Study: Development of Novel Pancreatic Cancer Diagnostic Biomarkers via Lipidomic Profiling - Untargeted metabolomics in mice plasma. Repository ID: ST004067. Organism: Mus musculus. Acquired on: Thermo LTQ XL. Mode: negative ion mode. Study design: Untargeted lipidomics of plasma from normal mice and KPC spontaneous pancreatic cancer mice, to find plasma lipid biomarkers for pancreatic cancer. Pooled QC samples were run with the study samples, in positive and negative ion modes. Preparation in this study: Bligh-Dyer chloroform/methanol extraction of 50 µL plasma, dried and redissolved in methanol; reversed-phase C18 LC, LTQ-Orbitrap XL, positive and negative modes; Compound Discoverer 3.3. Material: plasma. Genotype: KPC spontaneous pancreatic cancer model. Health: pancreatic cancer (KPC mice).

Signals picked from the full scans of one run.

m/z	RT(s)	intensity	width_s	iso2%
680.6	701	1.1e5	13	-
670.6	701	4.1e4	9	-
229.2	707	3.2e4	65	-
599.5	708	2.6e5	9	-
175.0	708	3.6e4	53	-
115.6	727	2.5e4	7	-
157.0	732	6.2e4	158	-
285.2	732	2.6e4	4	-
138.0	738	3.0e4	28	-
187.0	743	3.3e4	46	-
115.6	743	2.7e4	5	-
187.1	743	3.3e4	34	-
201.1	743	2.8e4	20	-
271.2	743	2.5e4	19	-
243.2	745	2.9e4	27	-
115.6	755	2.8e4	14	-
285.2	755	2.6e4	25	-
694.6	769	1.7e5	13	-
684.6	769	6.0e4	12	-
115.6	769	2.8e4	4	-
229.2	775	2.4e4	134	-
271.2	778	2.2e4	28	-
141.0	778	2.1e4	14	-
138.0	782	1.9e4	8	-
115.6	798	2.2e4	12	-
299.3	799	2.7e4	128	-
243.2	799	2.4e4	82	-
187.0	802	1.8e4	8	-
141.0	814	2.1e4	41	-
187.0	819	2.0e4	11	-
175.0	820	1.7e4	6	-
173.1	827	2.4e4	6	-
138.0	829	1.9e4	13	-
285.2	830	2.7e4	159	-
452.9	837	2.0e4	7	-
187.0	838	1.8e4	6	-
257.2	846	2.6e4	138	-
173.1	846	2.5e4	15	-
271.2	846	2.4e4	52	-
627.6	855	9.5e4	18	-
243.2	861	2.2e4	11	-
141.0	870	2.3e4	15	-
313.3	872	2.4e4	8	-
141.0	880	2.0e4	6	-
271.2	883	2.4e4	22	-
173.1	889	2.4e4	4	-
243.0	906	2.4e4	87	-
452.9	906	2.0e4	4	-
271.2	910	2.1e4	11	-
299.3	910	2.1e4	10	-
243.2	910	2.1e4	21	-
115.6	911	2.6e4	13	-
173.1	911	2.3e4	17	-
187.0	922	2.0e4	8	-
229.2	929	2.1e4	9	-
187.0	937	1.7e4	6	-
299.3	943	2.4e4	20	-
271.2	943	2.2e4	13	-
138.0	945	1.9e4	6	-
285.2	953	2.5e4	27	-
115.6	953	2.2e4	6	-
257.2	954	2.3e4	31	-
452.9	955	2.5e4	8	-
243.0	975	2.2e4	15	-
229.2	978	2.5e4	33	-
243.0	984	2.1e4	4	-
173.1	987	2.2e4	5	-
257.2	988	2.0e4	5	-
187.0	994	2.2e4	28	-
146.4	996	2.3e4	7	-
229.2	996	2.2e4	6	-
115.6	998	2.7e4	13	-
285.2	998	2.2e4	17	-
187.0	1009	2.2e4	4	-
139.0	1026	1.2e5	32	-
105.0	1026	2.6e4	53	-
97.0	1027	3.4e4	30	-
219.0	1035	3.5e4	15	-
238.9	1047	8.9e4	69	-
306.9	1047	8.2e4	41	-
130.0	1048	4.5e4	24	-
452.9	1051	9.9e4	14	-
249.0	1052	1.1e6	15	-
316.9	1052	6.6e5	15	-
181.0	1052	5.8e5	15	-
384.9	1052	2.9e5	15	-
129.0	1052	1.1e5	15	-
113.0	1053	1.8e6	17	-
155.0	1053	3.5e5	14	-
378.9	1054	1.2e5	12	-
242.9	1056	3.7e5	20	-
227.0	1056	2.0e5	16	-
310.9	1056	1.6e5	20	-
295.0	1056	9.5e4	12	-
159.0	1058	3.1e5	8	-
159.0	1061	3.7e5	4	-
131.0	1064	5.7e4	3	-
160.0	1064	5.2e4	5	-
175.0	1065	1.3e6	15	-
304.9	1065	3.1e5	8	-
